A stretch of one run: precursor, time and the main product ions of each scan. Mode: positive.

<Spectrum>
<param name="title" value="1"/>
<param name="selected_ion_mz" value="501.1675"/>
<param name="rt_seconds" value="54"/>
<mz_array>188.1299 189.1313 206.1403 212.0382 230.0471 242.0430 260.0572 266.1081 278.0692 293.1301 296.0341 298.0365 335.1289 390.1130 463.1951 465.1910 467.1916 501.1621</mz_array>
<intensity_array>21 11 23 11 14 18 69 11 19 13 95 28 18 13 16 100 11 13</intensity_array>
</Spectrum>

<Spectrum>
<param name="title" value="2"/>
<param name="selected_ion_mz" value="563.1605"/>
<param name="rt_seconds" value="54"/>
<mz_array>212.0365 228.0477 240.0439 242.0537 260.0585 261.0653 262.0650 278.0690 301.0875 340.0249 358.0320 399.0524 400.0690 459.2263 464.1821 465.1840 466.1952 563.1682</mz_array>
<intensity_array>48 13 17 18 30 32 17 34 28 22 100 26 22 17 28 67 22 52</intensity_array>
</Spectrum>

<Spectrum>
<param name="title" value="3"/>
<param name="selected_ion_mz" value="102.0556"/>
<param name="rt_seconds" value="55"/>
<mz_array>102.0556 102.0931 102.1280</mz_array>
<intensity_array>100 15 11</intensity_array>
</Spectrum>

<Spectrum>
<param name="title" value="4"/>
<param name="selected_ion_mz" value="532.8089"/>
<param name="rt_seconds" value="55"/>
<mz_array>188.1272 206.1359 214.0775 225.1125 226.1189 227.1103 244.0848 327.6798 328.1790 328.6805 330.1757</mz_array>
<intensity_array>8 3 5 100 5 3 5 73 29 9 2</intensity_array>
</Spectrum>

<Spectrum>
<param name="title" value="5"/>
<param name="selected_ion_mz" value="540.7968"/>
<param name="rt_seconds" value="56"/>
<mz_array>188.1275 206.1395 207.1416 212.0375 230.0460 233.0974 242.0488 260.0570 279.0691 335.1263 335.6630 336.1660 390.1208 463.1860 464.1985 465.1901 466.1902 467.2003</mz_array>
<intensity_array>5 100 10 7 3 3 6 17 2 12 6 2 4 4 4 54 14 4</intensity_array>
</Spectrum>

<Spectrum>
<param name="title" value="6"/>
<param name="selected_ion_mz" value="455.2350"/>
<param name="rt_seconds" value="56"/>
<mz_array>188.1305 206.1400 207.1438 229.1421 230.0932 248.0625 248.1084 249.1296 250.0568 278.1122 305.1632 305.1752 306.1687 325.1349 435.2307 436.2338 437.2308 453.1968</mz_array>
<intensity_array>15 74 9 8 10 6 13 6 9 6 6 6 8 14 100 14 6 6</intensity_array>
</Spectrum>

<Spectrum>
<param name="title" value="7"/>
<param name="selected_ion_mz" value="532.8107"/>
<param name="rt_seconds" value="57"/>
<mz_array>188.1284 206.1394 214.0763 225.1123 226.1168 244.0855 327.6779 328.1815 328.6789</mz_array>
<intensity_array>7 2 2 100 3 7 75 21 5</intensity_array>
</Spectrum>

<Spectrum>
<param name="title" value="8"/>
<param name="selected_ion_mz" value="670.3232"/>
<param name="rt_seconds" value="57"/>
<mz_array>205.0550 205.0717 206.1493 207.1404 242.0454 260.0584 261.0573 278.0674 283.0729 335.1266 360.0650 391.1157 405.1347 445.1804 447.1892 465.1937 466.1957 469.1161</mz_array>
<intensity_array>9 9 11 14 26 51 17 12 15 42 12 11 10 9 9 100 19 10</intensity_array>
</Spectrum>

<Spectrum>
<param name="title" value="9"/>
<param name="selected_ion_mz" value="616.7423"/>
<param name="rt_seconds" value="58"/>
<mz_array>206.1379 207.1471 212.0485 240.0453 240.9341 260.0496 334.1225 335.1327 358.0333 359.0335 379.1315 390.1122 447.1763 465.1908 466.1979 563.1517 564.1938 599.0790</mz_array>
<intensity_array>100 15 16 15 14 21 14 14 38 26 15 16 13 16 16 29 21 20</intensity_array>
</Spectrum>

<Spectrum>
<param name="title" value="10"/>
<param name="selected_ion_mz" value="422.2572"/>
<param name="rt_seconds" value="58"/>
<mz_array>198.0952 206.1395 207.1353 216.1028 217.1228 228.1077 285.1492 303.1736 303.1900 319.6964 320.6900</mz_array>
<intensity_array>15 89 17 23 100 35 17 11 13 43 36</intensity_array>
</Spectrum>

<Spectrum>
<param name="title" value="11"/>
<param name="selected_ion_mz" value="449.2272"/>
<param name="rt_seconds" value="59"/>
<mz_array>200.8569 206.1451 206.1789 209.7797 231.0942 244.0583 244.0953 245.0734 245.0957 245.7430 246.0961 447.2210</mz_array>
<intensity_array>7 7 5 4 5 4 100 5 24 4 10 6</intensity_array>
</Spectrum>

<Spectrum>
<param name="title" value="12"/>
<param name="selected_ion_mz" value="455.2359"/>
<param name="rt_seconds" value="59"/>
<mz_array>102.0550 175.1009 188.1258 206.1382 207.1384 208.1507 228.1271 230.0954 247.0624 249.0878 249.1261 250.0510 335.1058 406.1689 417.2135 435.2244 435.3786 436.2321</mz_array>
<intensity_array>5 7 11 100 12 4 5 10 5 5 4 5 5 4 6 53 5 10</intensity_array>
</Spectrum>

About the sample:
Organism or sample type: Homo sapiens
Instrument: maXis
Preparation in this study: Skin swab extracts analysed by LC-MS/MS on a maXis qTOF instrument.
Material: skin swab extract
Title: skin swabs
